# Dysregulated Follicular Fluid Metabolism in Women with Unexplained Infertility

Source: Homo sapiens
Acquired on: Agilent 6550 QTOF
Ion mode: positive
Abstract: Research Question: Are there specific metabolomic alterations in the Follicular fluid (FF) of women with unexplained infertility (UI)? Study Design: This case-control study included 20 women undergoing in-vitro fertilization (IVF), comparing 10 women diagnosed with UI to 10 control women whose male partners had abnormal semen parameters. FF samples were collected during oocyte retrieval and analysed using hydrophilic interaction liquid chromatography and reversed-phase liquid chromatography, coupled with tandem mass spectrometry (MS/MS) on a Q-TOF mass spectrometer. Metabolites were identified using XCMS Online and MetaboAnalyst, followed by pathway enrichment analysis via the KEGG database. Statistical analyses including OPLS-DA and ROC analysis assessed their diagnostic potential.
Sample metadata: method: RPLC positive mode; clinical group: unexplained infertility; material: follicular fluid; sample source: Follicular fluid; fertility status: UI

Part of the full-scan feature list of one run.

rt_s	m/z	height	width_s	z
1337	197.079	3.6e2	9	-
1337	161.095	3.5e2	23	-
1337	157.051	3.2e2	11	-
1338	134.060	5.1e2	30	-
1338	151.041	3.4e2	15	-
1340	128.107	5.2e2	22	-
1340	365.103	4.5e2	12	-
1340	240.082	4.4e2	32	-
1340	476.618	4.2e2	19	-
1340	178.073	2.8e2	9	-
1341	117.994	5.8e2	28	-
1341	177.126	3.5e2	23	-
1341	231.082	3.1e2	9	-
1342	209.115	4.9e2	78	-
1342	133.971	3.4e2	16	-
1343	187.061	7.1e2	24	-
1343	197.031	5.7e2	42	-
1343	108.053	4.8e2	11	-
1343	103.039	4.0e2	24	-
1343	130.085	3.3e2	11	-
1343	236.127	3.3e2	11	-
1343	159.115	3.1e2	16	-
1343	312.771	3.0e2	8	-
1343	245.099	2.4e2	7	-
1345	135.052	1.4e3	12	-
1345	134.886	3.6e2	25	-
1345	181.120	3.4e2	13	-
1345	362.698	3.3e2	29	-
1345	156.975	2.8e2	8	-
1346	147.053	1.3e3	21	-
1346	150.056	5.0e2	19	-
1346	237.147	4.6e2	28	-
1346	255.106	4.4e2	9	-
1346	112.974	3.6e2	10	-
1346	253.108	3.0e2	12	-
1347	126.055	5.5e2	44	-
1347	137.132	4.6e2	24	-
1347	153.060	4.0e2	11	-
1347	143.080	3.6e2	19	-
1348	163.036	1.3e3	51	-
1348	161.058	6.6e2	19	-
1349	125.096	8.5e2	12	-
1349	123.043	6.5e2	31	-
1349	159.077	5.8e2	27	-
1349	133.066	5.8e2	46	-
1349	208.133	4.6e2	18	-
1349	267.077	4.5e2	23	-
1349	141.958	4.1e2	35	-
1349	243.923	3.5e2	10	-
1349	182.015	3.5e2	21	-
1349	105.033	3.4e2	13	-
1349	196.863	2.6e2	7	-
1351	144.064	5.9e2	79	-
1351	281.245	4.0e2	12	-
1351	155.042	3.1e2	17	-
1351	197.117	3.0e2	15	-
1352	146.091	4.6e2	18	-
1352	174.112	4.4e2	15	-
1352	130.086	4.1e2	9	-
1352	360.701	3.8e2	63	-
1352	279.157	3.6e2	14	-
1352	155.109	3.4e2	7	-
1352	235.076	2.9e2	7	-
1353	148.042	5.5e2	19	-
1353	193.047	4.6e2	12	-
1353	542.590	4.0e2	15	-
1354	211.090	4.7e2	7	-
1355	484.632	4.5e2	71	-
1355	419.313	4.3e2	32	-
1355	253.105	4.0e2	18	-
1355	139.987	2.7e2	8	-
1358	145.067	8.2e2	68	-
1358	251.199	4.3e2	22	-
1358	189.970	3.5e2	24	-
1358	370.714	3.3e2	24	-
1358	313.271	2.7e2	10	-
1358	182.079	2.6e2	8	-
1359	120.089	8.1e2	27	-
1359	160.096	3.1e2	18	-
1360	127.048	6.0e2	10	-
1360	259.057	4.5e2	49	-
1360	134.068	2.8e2	8	-
1361	162.055	6.9e2	27	-
1361	191.082	4.1e2	22	-
1361	197.077	3.5e2	8	-
1361	196.861	2.8e2	10	-
1363	151.038	4.6e2	6	-
1363	154.132	4.0e2	19	-
1363	136.965	3.2e2	9	-
1364	146.090	4.8e2	7	-
1364	201.075	4.4e2	13	-
1364	334.104	3.2e2	12	-
1365	227.073	5.0e2	16	-
1365	134.060	4.4e2	12	-
1366	146.069	5.4e2	11	-
1366	192.928	3.3e2	32	-
1367	163.111	3.9e2	25	-
1369	103.054	5.7e2	37	-
1369	265.059	4.0e2	7	-
1369	143.106	4.0e2	13	-
1369	420.657	3.8e2	49	-
1369	255.106	2.9e2	6	-
1370	181.061	6.2e2	5	-
1370	165.053	5.2e2	22	-
1371	255.046	4.4e2	24	-
1371	223.131	4.0e2	7	-
